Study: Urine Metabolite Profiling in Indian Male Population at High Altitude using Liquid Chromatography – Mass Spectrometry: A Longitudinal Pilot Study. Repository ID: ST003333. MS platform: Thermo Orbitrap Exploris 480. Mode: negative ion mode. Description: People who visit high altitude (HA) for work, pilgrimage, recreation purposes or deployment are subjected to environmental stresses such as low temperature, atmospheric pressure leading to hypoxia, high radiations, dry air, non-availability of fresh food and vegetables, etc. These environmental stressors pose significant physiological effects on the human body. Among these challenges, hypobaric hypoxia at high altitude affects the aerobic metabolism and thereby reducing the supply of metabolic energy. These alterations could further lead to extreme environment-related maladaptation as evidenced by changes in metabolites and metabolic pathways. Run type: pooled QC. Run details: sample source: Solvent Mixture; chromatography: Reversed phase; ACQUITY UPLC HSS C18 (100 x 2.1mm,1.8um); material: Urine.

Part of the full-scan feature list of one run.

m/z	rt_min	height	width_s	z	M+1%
319.012	5.37	2.3e6	6	-	-
454.127	5.39	1.3e7	5	1	18
517.148	5.39	1.1e7	5	-	-
505.228	5.39	8.5e6	5	1	30
199.804	5.39	8.0e6	9	-	-
597.228	5.39	6.4e6	4	1	27
587.280	5.39	2.8e6	5	-	-
455.154	5.39	2.7e6	5	-	-
403.956	5.39	2.5e6	6	-	-
290.106	5.39	2.1e6	5	-	-
298.129	5.39	1.8e6	6	-	-
303.144	5.40	1.3e7	7	1	17
239.996	5.40	9.0e6	4	-	-
405.175	5.40	7.3e6	13	-	-
223.108	5.40	4.4e6	5	-	-
242.116	5.40	4.1e6	5	-	-
343.102	5.40	3.9e6	5	-	-
127.051	5.40	3.6e6	5	-	-
256.975	5.40	3.0e6	5	-	-
401.959	5.40	2.8e6	4	-	-
415.159	5.40	2.7e6	12	-	-
401.155	5.40	2.7e6	4	-	-
305.033	5.40	2.5e6	6	-	-
643.306	5.40	2.5e6	4	-	-
202.071	5.40	2.2e6	6	-	-
601.260	5.40	1.8e6	4	-	-
277.001	5.42	1.1e7	5	-	-
599.244	5.42	1.1e7	4	-	-
377.090	5.42	5.5e6	6	-	-
231.032	5.42	5.3e6	5	-	-
342.100	5.42	4.5e6	4	-	-
231.086	5.42	3.3e6	6	-	-
367.102	5.42	2.6e6	8	-	-
331.139	5.42	2.5e6	6	-	-
175.097	5.42	2.5e6	8	-	-
292.085	5.42	2.4e6	6	-	-
503.213	5.42	2.1e6	5	-	-
234.080	5.42	2.0e6	5	-	-
209.045	5.42	1.8e6	12	-	-
246.991	5.44	9.0e6	5	1	9
191.034	5.44	5.4e6	5	-	-
247.027	5.44	5.4e6	6	-	-
353.087	5.44	4.7e6	4	-	-
210.076	5.44	3.2e6	4	-	-
272.995	5.44	2.9e6	5	-	-
170.082	5.44	2.8e6	6	-	-
675.194	5.44	1.9e6	4	-	-
218.996	5.45	1.3e7	7	-	-
409.152	5.45	8.6e6	5	1	19
153.019	5.45	8.3e6	5	-	-
162.022	5.45	7.5e6	6	-	-
421.163	5.45	6.4e6	4	-	-
335.134	5.45	5.3e6	6	-	-
329.087	5.45	4.1e6	5	-	-
287.149	5.45	4.0e6	46	-	-
274.006	5.45	3.6e6	6	-	-
252.984	5.45	3.5e6	4	-	-
301.085	5.45	3.0e6	4	-	-
316.175	5.45	2.6e6	4	-	-
229.017	5.45	2.6e6	7	-	-
344.181	5.45	2.3e6	7	-	-
675.158	5.45	1.8e6	5	-	-
240.980	5.47	1.6e7	5	1	10
269.113	5.47	1.1e7	5	1	12
302.124	5.47	6.6e6	4	-	-
447.185	5.47	5.1e6	17	-	-
561.137	5.47	4.0e6	4	-	-
173.081	5.47	3.9e6	9	-	-
161.024	5.47	3.8e6	4	-	-
337.055	5.47	2.6e6	4	-	-
178.027	5.47	2.4e6	4	-	-
677.173	5.47	2.4e6	7	-	-
134.037	5.47	2.0e6	5	-	-
287.124	5.49	1.1e7	5	1	18
383.097	5.49	9.9e6	5	-	-
457.113	5.49	6.7e6	4	-	-
222.040	5.49	5.1e6	5	-	-
382.076	5.49	4.2e6	4	-	-
533.143	5.49	4.2e6	4	-	-
282.080	5.49	3.8e6	5	-	-
500.133	5.49	3.2e6	5	-	-
183.029	5.49	3.1e6	5	-	-
371.133	5.49	2.7e6	5	-	-
313.139	5.49	2.5e6	6	-	-
304.085	5.49	2.3e6	6	-	-
165.055	5.49	2.2e6	9	-	-
471.149	5.49	2.0e6	7	-	-
601.121	5.49	1.9e6	5	-	-
509.038	5.49	1.8e6	7	-	-
325.092	5.49	1.8e6	7	-	-
649.179	5.49	1.7e6	11	-	-
179.071	5.51	1.2e7	5	-	-
673.179	5.51	8.9e6	5	1	36
113.024	5.51	8.7e6	6	-	-
725.191	5.51	7.9e6	4	-	-
755.274	5.51	7.7e6	5	1	37
269.066	5.51	5.9e6	3	-	-
655.186	5.51	5.8e6	3	-	-
568.111	5.51	4.9e6	4	-	-
113.061	5.51	4.6e6	6	-	-
